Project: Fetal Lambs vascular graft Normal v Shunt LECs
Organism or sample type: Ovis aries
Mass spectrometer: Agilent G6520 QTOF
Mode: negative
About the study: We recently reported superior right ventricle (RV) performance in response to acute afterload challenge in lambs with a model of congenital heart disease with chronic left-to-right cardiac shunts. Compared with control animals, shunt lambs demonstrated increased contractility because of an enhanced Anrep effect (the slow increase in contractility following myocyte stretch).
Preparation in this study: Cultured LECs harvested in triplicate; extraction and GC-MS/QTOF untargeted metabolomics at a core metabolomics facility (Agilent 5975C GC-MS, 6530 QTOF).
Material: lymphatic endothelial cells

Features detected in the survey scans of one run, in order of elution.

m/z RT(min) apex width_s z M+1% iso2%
384.812 2.21 1.3e3 7 - - -
206.159 2.21 1.1e3 13 - - -
367.338 2.21 1.0e3 9 - - -
118.904 2.21 7.8e2 15 - - -
392.803 2.21 6.6e2 18 - - -
208.069 2.21 5.9e2 7 - - -
452.083 2.21 5.9e2 6 - - -
144.068 2.21 5.2e2 14 - - -
420.769 2.21 4.6e2 14 - - -
283.080 2.23 2.1e3 25 - - -
285.093 2.23 6.4e2 12 - - -
211.043 2.23 5.5e2 5 - - -
90.987 2.24 1.9e3 21 - - -
152.035 2.24 1.3e3 18 - - -
138.019 2.24 1.3e3 17 - - -
241.213 2.24 9.9e2 11 - - -
124.013 2.24 9.9e2 22 - - -
565.325 2.24 8.8e2 8 - - -
512.959 2.24 5.6e2 17 - - -
142.049 2.24 5.0e2 9 - - -
185.078 2.24 4.7e2 9 - - -
375.125 2.26 1.5e3 12 1 33 -
241.069 2.26 1.3e3 29 - - -
221.153 2.26 1.2e3 12 - - -
424.763 2.26 4.9e2 6 - - -
268.974 2.26 4.5e2 10 - - -
353.180 2.26 4.2e2 12 - - -
194.940 2.28 4.4e2 8 - - -
438.942 2.28 4.3e2 8 - - -
212.070 2.33 7.3e2 14 - - -
225.141 2.33 5.3e2 6 - - -
281.243 2.33 4.4e2 12 - - -
152.032 2.34 8.6e2 9 - - -
113.024 2.34 5.6e2 16 - - -
208.067 2.34 4.5e2 8 - - -
227.199 2.38 1.2e3 10 - - -
200.987 2.38 6.7e2 7 - - -
188.938 2.39 1.9e3 17 - - -
191.053 2.39 5.6e2 6 - - -
228.925 2.41 5.8e2 5 - - -
294.896 2.41 5.7e2 7 - - -
125.015 2.41 4.4e2 8 - - -
119.033 2.43 2.3e3 27 - - -
168.961 2.43 1.7e3 16 - - -
411.094 2.43 1.4e3 6 - - -
256.091 2.44 1.1e3 11 - - -
176.927 2.44 7.6e2 22 - - -
241.216 2.44 6.5e2 11 - - -
204.910 2.44 6.0e2 14 - - -
191.055 2.46 9.8e2 27 - - -
89.025 2.46 8.8e2 27 - - -
284.266 2.46 7.1e2 8 - - -
239.060 2.46 6.8e2 8 - - -
116.962 2.48 2.3e3 18 - - -
194.937 2.48 1.6e3 17 - - -
176.046 2.48 1.5e3 20 - - -
375.126 2.48 9.5e2 7 - - -
401.314 2.48 4.6e2 12 - - -
134.974 2.49 6.0e2 23 - - -
137.029 2.49 5.5e2 38 - - -
113.023 2.49 5.2e2 9 - - -
233.042 2.51 9.3e2 13 - - -
254.905 2.51 6.3e2 11 - - -
173.956 2.54 1.5e3 12 - - -
155.945 2.56 1.4e3 18 - - -
156.946 2.56 1.3e3 17 - - -
173.955 2.61 1.5e3 11 - - -
211.129 2.61 1.2e3 14 - - -
411.096 2.61 1.2e3 17 - - -
174.955 2.61 1.2e3 17 - - -
283.075 2.63 1.2e3 4 - - -
232.918 2.63 9.1e2 13 - - -
413.099 2.63 5.2e2 9 - - -
135.969 2.64 1.7e3 18 - - -
265.142 2.64 1.1e3 8 - - -
129.090 2.64 1.1e3 9 - - -
253.087 2.66 1.0e3 12 - - -
176.040 2.66 8.8e2 10 - - -
117.927 2.66 7.5e2 16 - - -
352.848 2.66 4.9e2 19 - - -
293.170 2.66 4.1e2 6 - - -
230.981 2.68 6.3e2 14 - - -
241.073 2.73 1.8e3 7 - - -
357.112 2.73 1.6e3 7 - - -
411.101 2.73 1.4e3 17 - - -
61.990 2.73 5.9e2 13 - - -
357.119 2.74 2.1e3 6 - - -
283.081 2.74 2.1e3 10 - - -
944.917 2.74 1.4e3 6 - - -
794.933 2.74 1.3e3 7 - - -
844.929 2.74 1.0e3 9 - - -
166.050 2.74 9.4e2 4 - - -
994.922 2.74 8.9e2 5 - - -
894.924 2.74 8.6e2 7 - - -
129.092 2.76 2.3e3 95 - - -
249.155 2.76 5.3e2 17 - - -
199.167 2.78 1.4e3 6 - - -
373.107 2.78 5.6e2 10 - - -
744.542 2.78 4.6e2 7 - - -
480.959 2.79 7.0e2 13 - - -
580.955 2.79 5.3e2 6 - - -
199.169 2.81 1.3e3 7 - - -
180.989 2.81 1.0e3 16 - - -
138.941 2.81 6.9e2 33 - - -
742.528 2.81 5.8e2 8 - - -
644.946 2.83 1.1e3 7 - - -
264.157 2.83 1.0e3 7 - - -
380.967 2.83 7.2e2 9 - - -
532.919 2.83 5.9e2 8 - - -
430.969 2.83 5.6e2 10 - - -
212.076 2.83 5.4e2 8 - - -
256.090 2.84 1.1e3 27 - - -
141.018 2.84 1.1e3 11 - - -
98.953 2.84 1.1e3 8 - - -
250.142 2.84 9.0e2 12 - - -
594.954 2.84 6.8e2 11 - - -
194.981 2.84 6.7e2 10 - - -
269.244 2.84 6.4e2 14 - - -
544.957 2.84 6.1e2 12 - - -
176.931 2.84 4.3e2 6 - - -
594.942 2.86 7.1e2 10 - - -
530.953 2.86 6.4e2 10 - - -
134.975 2.86 6.1e2 6 - - -
213.183 2.86 5.6e2 10 - - -
979.996 2.86 4.3e2 8 - - -
256.237 2.88 1.6e3 15 - - -
230.985 2.88 1.3e3 17 - - -
176.045 2.88 8.6e2 7 - - -
430.966 2.88 7.4e2 6 - - -
388.809 2.88 7.2e2 12 - - -
444.963 2.88 5.3e2 11 - - -
435.144 2.88 4.3e2 11 - - -
227.199 2.89 1.5e3 13 - - -
138.019 2.89 1.3e3 15 - - -
212.073 2.89 4.8e2 10 - - -
325.180 2.89 4.2e2 16 - - -
411.104 2.91 8.8e2 6 - - -
413.099 2.91 4.1e2 11 - - -
354.845 2.91 4.1e2 11 - - -
246.045 2.91 4.0e2 9 - - -
116.964 2.93 1.8e3 18 - - -
235.181 2.93 1.4e3 20 - - -
284.267 2.93 1.2e3 22 - - -
494.960 2.93 9.3e2 15 - - -
944.933 2.93 6.1e2 10 - - -
352.854 2.93 4.3e2 20 - - -
130.994 2.94 1.2e3 18 - - -
376.127 2.94 7.2e2 27 - - -
391.010 2.94 5.3e2 6 - - -
241.217 2.96 1.0e3 27 - - -
330.977 2.96 8.9e2 23 - - -
156.952 2.98 8.3e2 15 - - -
194.935 2.99 1.2e3 18 - - -
427.126 3.01 2.0e3 10 - - -
176.047 3.01 1.5e3 8 - - -
280.982 3.01 1.3e3 19 - - -
394.972 3.01 6.3e2 30 - - -
354.849 3.01 4.9e2 6 - - -
254.905 3.01 4.2e2 11 - - -
158.127 3.03 8.6e2 15 - - -
388.804 3.03 5.0e2 15 - - -
160.997 3.03 4.7e2 11 - - -
311.160 3.03 4.1e2 6 - - -
794.921 3.04 6.5e2 8 - - -
293.177 3.04 4.5e2 7 - - -
428.119 3.04 4.1e2 9 - - -
380.971 3.06 7.0e2 12 - - -
121.029 3.08 1.4e3 20 - - -
130.991 3.08 1.0e3 7 - - -
844.924 3.08 5.9e2 16 - - -
194.937 3.09 1.3e3 22 - - -
232.918 3.09 8.9e2 19 - - -
176.927 3.09 6.6e2 17 - - -
144.063 3.09 5.3e2 6 - - -
249.972 3.11 1.0e3 28 - - -
71.015 3.11 4.4e2 11 - - -
227.202 3.13 1.8e3 31 - - -
138.021 3.13 1.3e3 29 - - -
185.151 3.13 8.8e2 10 - - -
330.974 3.13 7.9e2 15 - - -
744.934 3.13 4.9e2 11 - - -
281.246 3.14 7.8e2 50 - - -
156.948 3.14 7.4e2 19 - - -
694.941 3.14 4.8e2 19 - - -
284.263 3.16 1.3e3 15 - - -
354.846 3.18 4.5e2 7 - - -
388.808 3.19 6.4e2 14 - - -
352.847 3.19 6.3e2 18 - - -
188.939 3.19 4.8e2 12 - - -
794.936 3.19 4.8e2 6 - - -
390.810 3.19 4.2e2 10 - - -
230.987 3.21 1.3e3 10 - - -
194.983 3.21 4.4e2 8 - - -
246.044 3.23 8.4e2 12 - - -
158.124 3.23 8.2e2 24 - - -
212.071 3.23 5.6e2 7 - - -
386.804 3.23 5.5e2 17 - - -
272.057 3.24 1.3e3 6 - - -
249.111 3.24 7.4e2 19 - - -
233.042 3.26 8.2e2 13 - - -
